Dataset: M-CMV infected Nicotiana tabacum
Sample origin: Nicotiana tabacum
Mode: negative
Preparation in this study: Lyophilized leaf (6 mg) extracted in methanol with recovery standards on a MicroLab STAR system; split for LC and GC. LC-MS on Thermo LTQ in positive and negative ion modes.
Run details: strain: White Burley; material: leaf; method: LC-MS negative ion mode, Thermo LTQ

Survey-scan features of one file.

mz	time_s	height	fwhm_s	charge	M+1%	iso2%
106.1	10	9.4e2	32	-	-	-
228.2	16	1.2e3	11	-	-	-
88.1	17	1.5e3	9	-	-	-
96.1	20	8.1e2	4	-	-	-
86.2	21	1.9e3	6	-	-	-
156.3	24	9.1e2	3	-	-	-
250.4	24	6.3e2	8	1	20	-
222.1	25	6.3e2	7	-	-	-
88.1	30	2.2e3	14	-	-	-
382.7	33	1.7e3	2	-	-	-
638.3	33	1.5e3	2	-	-	-
219.0	33	1.3e3	3	-	-	-
427.1	33	9.6e2	2	-	-	-
596.3	33	7.9e2	4	1	31	-
246.0	34	1.6e3	2	-	-	-
409.2	34	1.3e3	3	-	-	-
110.2	35	2.1e3	2	-	-	-
332.3	35	1.0e3	3	-	-	-
294.7	36	4.7e3	2	-	-	-
390.0	36	4.5e3	3	-	-	-
130.2	36	3.6e3	3	-	-	-
243.0	36	4.4e3	3	-	-	-
391.8	37	4.5e3	2	-	-	-
142.0	37	3.7e3	2	-	-	-
153.0	37	5.3e3	1	-	-	-
398.9	37	4.7e3	2	-	-	-
620.1	37	4.2e3	1	-	-	-
342.0	37	3.5e3	2	-	-	-
309.1	38	5.2e3	5	-	-	-
384.8	38	5.1e3	3	-	-	-
523.0	38	5.0e3	2	-	-	-
295.0	38	5.0e3	3	-	-	-
271.9	38	4.9e3	2	-	-	-
222.9	38	4.9e3	2	-	-	-
444.0	38	4.9e3	4	-	-	-
280.9	38	4.9e3	1	-	-	-
703.8	38	4.8e3	1	-	-	-
335.2	38	4.8e3	5	-	-	-
420.9	38	4.7e3	3	-	-	-
384.0	38	4.6e3	3	-	-	-
590.0	38	4.6e3	6	-	-	-
642.2	38	4.5e3	3	-	-	-
533.8	38	4.5e3	3	-	-	-
510.1	38	4.4e3	5	-	-	-
504.0	38	4.3e3	6	-	-	-
674.9	38	4.3e3	5	-	-	-
524.9	38	4.3e3	1	-	-	-
260.2	38	4.2e3	6	-	-	-
321.1	38	4.1e3	7	-	-	-
795.0	38	4.0e3	4	-	-	-
583.8	38	4.0e3	2	-	-	-
386.0	38	3.9e3	7	-	-	-
198.9	38	3.8e3	4	-	-	-
379.1	38	3.8e3	2	-	-	-
520.0	38	3.8e3	3	-	-	-
282.0	38	3.6e3	2	-	-	-
587.9	38	3.6e3	5	-	-	-
605.8	38	3.5e3	3	-	-	-
526.9	38	3.5e3	1	-	-	-
419.0	38	3.3e3	2	-	-	-
629.0	38	3.2e3	4	-	-	-
214.1	38	3.2e3	2	-	-	-
626.9	38	3.1e3	5	-	-	-
491.9	38	3.1e3	3	-	-	-
524.1	38	2.9e3	5	-	-	-
614.9	38	2.8e3	3	-	-	-
176.0	38	5.3e3	2	-	-	-
612.9	38	5.1e3	3	-	-	-
661.8	38	4.9e3	2	-	-	-
835.9	38	4.9e3	3	1	73	-
786.3	38	4.8e3	3	-	-	-
631.9	38	4.6e3	3	-	-	-
700.8	38	4.6e3	6	-	-	-
666.9	38	4.6e3	2	-	-	-
539.7	38	4.6e3	3	-	-	-
441.0	38	4.6e3	2	-	-	-
760.8	38	4.5e3	3	-	-	-
688.7	38	4.4e3	4	-	-	-
676.9	38	4.4e3	2	-	-	-
505.0	38	4.4e3	3	-	-	-
603.9	38	4.4e3	2	-	-	-
740.4	38	4.3e3	5	-	-	-
650.9	38	4.3e3	5	-	-	-
759.8	38	4.3e3	3	-	-	-
476.9	38	4.3e3	3	-	-	-
698.8	38	4.3e3	3	-	-	-
839.7	38	4.2e3	3	-	-	-
597.9	38	4.1e3	3	-	-	-
686.0	38	4.1e3	2	-	-	-
651.8	38	4.1e3	2	-	-	-
546.2	38	4.0e3	5	-	-	-
586.0	38	4.0e3	3	-	-	-
711.1	38	3.9e3	4	-	-	-
755.0	38	3.9e3	3	-	-	-
681.0	38	3.9e3	3	-	-	-
477.9	38	3.8e3	3	-	-	-
722.9	38	3.7e3	2	-	-	-
376.9	38	3.7e3	2	-	-	-
569.9	38	3.7e3	3	-	-	-
710.0	38	3.7e3	6	-	-	-
792.7	38	3.6e3	2	-	-	-
679.9	38	3.6e3	2	-	-	-
687.9	38	3.4e3	3	-	-	-
690.8	38	3.4e3	3	-	-	-
482.0	38	3.4e3	2	-	-	-
779.1	38	3.3e3	4	-	-	-
827.8	38	3.2e3	4	-	-	-
715.0	38	3.2e3	5	-	-	-
900.9	38	3.2e3	3	-	-	-
764.9	38	2.9e3	6	-	-	-
200.0	38	2.8e3	4	-	-	-
475.9	38	2.8e3	2	-	-	-
915.7	38	2.6e3	6	-	-	-
812.9	38	2.5e3	4	-	-	-
822.8	38	2.5e3	2	-	-	-
578.0	38	2.3e3	6	-	-	-
555.9	38	2.3e3	4	-	-	-
300.0	39	5.5e3	6	-	-	-
825.7	39	5.5e3	3	1	45	-
522.0	39	5.1e3	3	-	-	-
601.7	39	5.1e3	2	-	-	-
745.8	39	5.0e3	3	-	-	-
817.0	39	4.8e3	4	-	-	-
743.6	39	4.8e3	5	-	-	-
780.0	39	4.8e3	2	-	-	-
495.0	39	4.8e3	6	-	-	-
448.9	39	4.8e3	3	-	-	-
695.9	39	4.8e3	3	-	-	-
820.3	39	4.7e3	2	-	-	-
823.8	39	4.6e3	5	-	-	-
815.9	39	4.5e3	3	-	-	-
787.1	39	4.5e3	3	-	-	-
751.9	39	4.4e3	3	-	-	-
570.8	39	4.4e3	3	-	-	-
635.8	39	4.3e3	3	-	-	-
773.8	39	4.2e3	3	-	-	-
706.5	39	4.2e3	3	-	-	-
753.0	39	4.2e3	5	-	-	-
433.9	39	4.1e3	3	-	-	-
848.9	39	4.0e3	3	-	-	-
714.3	39	4.0e3	3	-	-	-
742.8	39	3.9e3	3	-	-	-
807.9	39	3.8e3	3	-	-	-
648.8	39	3.7e3	5	-	-	-
697.7	39	3.7e3	3	-	-	-
406.9	39	3.7e3	2	-	-	-
906.9	39	3.7e3	3	-	-	-
633.8	39	3.7e3	4	-	-	-
859.6	39	3.6e3	3	-	-	-
650.6	39	3.6e3	3	-	-	-
581.1	39	3.5e3	7	-	-	-
778.7	39	3.5e3	3	-	-	-
798.0	39	3.5e3	5	-	-	-
600.1	39	3.4e3	3	-	-	-
399.8	39	3.3e3	2	-	-	-
564.1	39	3.3e3	5	-	-	-
726.9	39	3.3e3	5	-	-	-
713.4	39	3.2e3	2	-	-	-
678.7	39	3.2e3	3	-	-	-
638.6	39	2.9e3	4	-	-	-
658.2	39	2.8e3	5	-	-	-
959.9	39	2.8e3	3	-	-	-
445.1	39	5.5e3	5	-	-	-
733.9	39	5.1e3	4	-	-	-
530.9	39	5.1e3	3	1	51	-
532.9	39	5.0e3	2	-	-	-
840.7	39	5.0e3	3	-	-	-
954.9	39	4.9e3	3	-	-	-
855.8	39	4.1e3	3	-	-	-
701.9	39	4.0e3	2	-	-	-
708.9	39	4.0e3	3	-	-	-
834.8	39	4.0e3	4	-	-	-
672.1	39	4.0e3	5	-	-	-
757.2	39	4.0e3	2	-	-	-
512.0	39	3.8e3	6	-	-	-
634.8	39	3.8e3	6	-	-	-
643.0	39	3.8e3	3	-	-	-
833.7	39	3.7e3	3	-	-	-
919.1	39	3.7e3	3	-	-	-
671.0	39	3.7e3	5	-	-	-
863.6	39	3.7e3	4	-	-	-
908.6	39	3.6e3	5	-	-	-
686.8	39	3.6e3	3	-	-	-
794.0	39	3.5e3	4	-	-	-
462.0	39	3.5e3	5	-	-	-
847.6	39	3.3e3	2	-	-	-
886.1	39	3.3e3	3	-	-	-
450.0	39	3.3e3	3	-	-	-
838.6	39	3.0e3	3	-	-	-
611.1	39	2.9e3	5	-	-	-
861.0	39	2.8e3	6	-	-	-
416.1	39	2.8e3	3	-	-	-
596.0	39	2.5e3	3	-	-	-
428.9	40	5.5e3	6	-	-	-
935.1	40	4.4e3	2	-	-	-
851.8	40	4.2e3	3	-	-	-
844.8	40	4.2e3	3	-	-	-
685.2	40	4.1e3	4	-	-	-
868.9	40	3.8e3	3	-	-	-
649.8	40	3.6e3	3	-	-	-
992.4	40	2.8e3	5	-	-	-
697.0	40	5.3e3	3	-	-	-
218.0	40	4.9e3	6	-	-	-
508.1	40	4.5e3	2	-	-	-
594.1	40	4.2e3	3	-	-	-
409.0	40	4.2e3	3	-	-	-
975.9	40	2.9e3	4	-	-	-
881.8	40	2.8e3	2	-	-	-
684.2	40	5.5e3	3	-	-	-
741.0	40	5.2e3	2	-	-	-
313.1	40	5.0e3	5	-	-	-
378.1	40	4.6e3	4	-	-	-
553.0	40	4.4e3	4	-	-	-
683.3	40	4.2e3	5	-	-	-
229.0	40	3.9e3	7	-	-	-
737.9	40	3.9e3	3	-	-	-
540.1	40	3.5e3	3	-	-	-
552.1	40	3.4e3	4	-	-	-
644.2	40	3.0e3	4	-	-	-
377.2	40	2.9e3	6	-	-	-
94.0	40	2.9e3	39	-	-	-
297.1	40	2.2e3	8	-	-	-
322.1	41	5.3e3	5	-	-	-
473.1	41	5.2e3	5	-	-	-
539.1	41	5.1e3	2	-	-	-
542.0	41	5.1e3	6	-	-	-
521.0	41	5.1e3	4	-	-	-
357.2	41	5.0e3	3	-	-	-
380.2	41	4.9e3	3	-	-	-
406.0	41	4.9e3	6	-	-	-
506.1	41	4.7e3	4	-	-	-
597.0	41	4.6e3	4	-	-	-
270.1	41	4.6e3	3	-	-	-
725.2	41	4.6e3	2	1	44	-
344.0	41	4.5e3	5	-	-	-
527.1	41	4.2e3	2	-	-	-
392.1	41	4.1e3	4	-	-	-
525.1	41	4.0e3	2	1	43	-
598.2	41	4.0e3	3	-	-	-
403.0	41	3.6e3	7	-	-	-
575.0	41	3.5e3	3	-	-	-
362.1	41	3.4e3	5	-	-	-
645.3	41	3.1e3	2	-	-	-
672.9	41	3.0e3	4	-	-	-
272.1	41	2.6e3	5	-	-	-
661.1	41	2.4e3	4	-	-	-
719.2	41	2.4e3	4	-	-	-
875.1	41	2.4e3	3	-	-	-
686.3	41	2.3e3	2	-	-	-
655.0	41	2.0e3	4	-	-	-
434.3	41	5.4e3	2	-	-	-
428.2	41	5.2e3	2	-	-	-
311.1	41	5.2e3	4	-	-	-
116.3	41	5.1e3	3	-	-	-
493.1	41	4.9e3	5	-	-	-
320.2	41	4.9e3	3	-	-	-
572.0	41	4.9e3	6	1	38	-
541.2	41	4.5e3	3	-	-	-
382.0	41	4.5e3	2	-	-	-
298.2	41	4.3e3	4	-	-	-
396.1	41	4.2e3	2	-	-	-
394.1	41	3.9e3	8	-	-	-
677.3	41	3.8e3	4	-	-	-
391.1	41	3.8e3	5	-	-	-
805.1	41	3.4e3	3	-	-	-
656.3	41	3.4e3	3	-	-	-
712.3	41	3.3e3	3	-	-	-
509.1	41	3.3e3	4	-	-	-
457.1	41	2.6e3	4	-	-	-
607.0	41	2.6e3	4	-	-	-
706.2	41	2.5e3	2	-	-	-
758.1	41	2.5e3	5	1	71	-
390.2	41	2.4e3	5	-	-	-
728.7	41	2.4e3	4	-	-	-
383.1	41	2.4e3	6	-	-	-
631.1	41	2.3e3	5	-	-	-
546.9	41	2.1e3	3	-	-	-
844.2	41	1.6e3	3	-	-	-
388.0	42	5.2e3	3	-	-	-
228.0	42	4.8e3	4	-	-	-
389.0	42	4.7e3	4	-	-	-
575.9	42	4.7e3	6	1	44	-
469.2	42	4.6e3	3	-	-	-
358.3	42	4.1e3	3	-	-	-
351.1	42	3.8e3	5	-	-	-
426.1	42	3.2e3	3	-	-	-
536.0	42	3.2e3	7	-	-	-
491.1	42	3.1e3	3	-	-	-
476.2	42	3.1e3	4	-	-	-
273.0	42	3.0e3	6	-	-	-
592.2	42	2.6e3	3	-	-	-
463.0	42	2.6e3	3	-	-	-
498.1	42	2.5e3	2	-	-	-
205.0	42	2.4e3	8	-	-	-
465.1	42	2.4e3	4	-	-	-
170.1	42	2.1e3	5	-	-	-
641.1	42	2.1e3	5	-	-	-
274.1	42	2.0e3	5	-	-	-
574.1	42	1.8e3	4	-	-	-
843.1	42	1.8e3	4	-	-	-
639.0	42	1.8e3	3	-	-	-
346.0	42	2.9e3	6	-	-	-
256.9	42	2.8e3	6	-	-	-
239.0	42	2.8e3	4	-	-	-
441.9	42	2.7e3	3	-	-	-
426.9	42	2.1e3	5	-	-	-
589.0	42	2.0e3	4	-	-	-
282.1	42	1.8e3	7	-	-	-
562.8	42	1.7e3	7	-	-	-
452.2	42	1.6e3	6	-	-	-
337.1	43	4.3e3	4	-	-	-
266.2	43	2.6e3	5	-	-	-
139.0	43	2.3e3	18	-	-	-
482.2	43	2.1e3	4	-	-	-
421.0	43	2.1e3	5	-	-	-
565.5	43	1.7e3	2	-	-	-
194.0	43	4.1e3	3	-	-	-
360.9	43	3.4e3	4	-	-	-
338.2	43	3.3e3	5	-	-	-
316.9	43	3.0e3	4	-	-	-
401.1	43	2.7e3	6	-	-	-
339.1	43	2.3e3	6	-	-	-
484.9	43	2.0e3	3	-	-	-
522.5	43	1.8e3	4	-	-	-
440.0	43	1.7e3	3	-	-	-
295.0	43	1.6e3	7	-	-	-
614.9	43	1.6e3	3	-	-	-
293.8	43	1.5e3	3	-	-	-
254.0	44	5.4e3	3	-	-	-
379.0	44	3.9e3	3	-	-	-
520.4	44	2.1e3	3	-	-	-
698.9	44	2.1e3	3	-	-	-
237.9	44	1.6e3	3	-	-	-
196.1	44	1.4e3	6	-	-	-
257.9	44	1.3e3	5	-	-	-
140.1	44	1.2e3	3	-	-	-
393.1	44	4.3e3	4	-	-	-
292.8	44	2.4e3	6	-	-	-
271.0	44	2.4e3	6	-	-	-
312.2	44	2.2e3	5	-	-	-
523.7	44	2.1e3	3	-	-	-
252.1	44	1.9e3	4	-	-	-
310.0	44	1.9e3	7	-	-	-
400.2	44	1.8e3	6	-	-	-
456.1	44	1.5e3	6	-	-	-
596.2	44	1.5e3	3	-	-	-
683.0	44	7.5e2	2	-	-	-
290.1	45	2.4e3	5	-	-	-
352.1	45	1.9e3	6	-	-	-
461.9	45	1.5e3	4	-	-	-
561.8	45	1.5e3	3	-	-	-
592.0	45	1.5e3	3	-	-	-
451.2	45	1.1e3	4	-	-	-
735.1	45	9.3e2	3	-	-	-
437.2	45	4.5e3	2	-	-	-
177.0	45	3.6e3	14	-	-	-
244.3	45	3.2e3	8	-	-	-
473.2	45	3.2e3	2	-	-	-
172.1	45	2.6e3	6	-	-	-
291.0	45	2.2e3	5	-	-	-
289.0	45	2.0e3	5	-	-	-
314.1	45	1.9e3	5	-	-	-
334.4	45	1.6e3	3	-	-	-
436.0	45	1.5e3	2	-	-	-
85.2	45	1.4e3	2	-	-	-
516.4	45	9.9e2	2	-	-	-
425.9	45	9.8e2	4	-	-	-
438.8	45	2.4e3	7	-	-	-
278.0	45	2.2e3	9	-	-	-
676.4	45	1.1e3	1	-	-	-
627.0	45	6.4e2	4	-	-	-
159.1	46	4.7e3	6	-	-	-
323.0	46	4.0e3	6	-	-	-
316.1	46	1.9e3	5	-	-	-
398.9	46	1.6e3	3	-	-	-
443.5	46	1.2e3	2	-	-	-
521.3	46	1.1e3	2	-	-	-
574.9	46	8.4e2	2	-	-	-
240.1	46	1.8e3	5	-	-	-
110.3	46	7.5e2	4	-	-	-
381.7	46	7.3e2	5	-	-	-
144.1	47	5.1e3	5	-	-	-
302.1	47	3.7e3	3	-	-	-
203.1	47	3.6e3	4	-	-	-
324.0	47	3.2e3	6	-	-	-
236.0	47	1.7e3	9	-	-	-
469.1	47	1.7e3	2	-	-	-
421.8	47	9.6e2	3	-	-	-
502.3	47	9.0e2	3	-	-	-
234.7	47	3.5e3	2	-	-	-
383.9	47	2.4e3	3	-	-	-
524.5	47	7.2e2	3	-	-	-
86.3	48	2.4e3	17	-	-	-
310.5	48	1.4e3	2	-	-	-
206.2	48	8.3e2	11	-	-	-
204.1	48	3.5e3	3	-	-	-
336.5	48	7.5e2	4	-	-	-
296.4	49	2.0e3	5	-	-	-
404.0	49	4.3e3	2	-	-	-
503.0	49	4.1e3	5	-	-	-
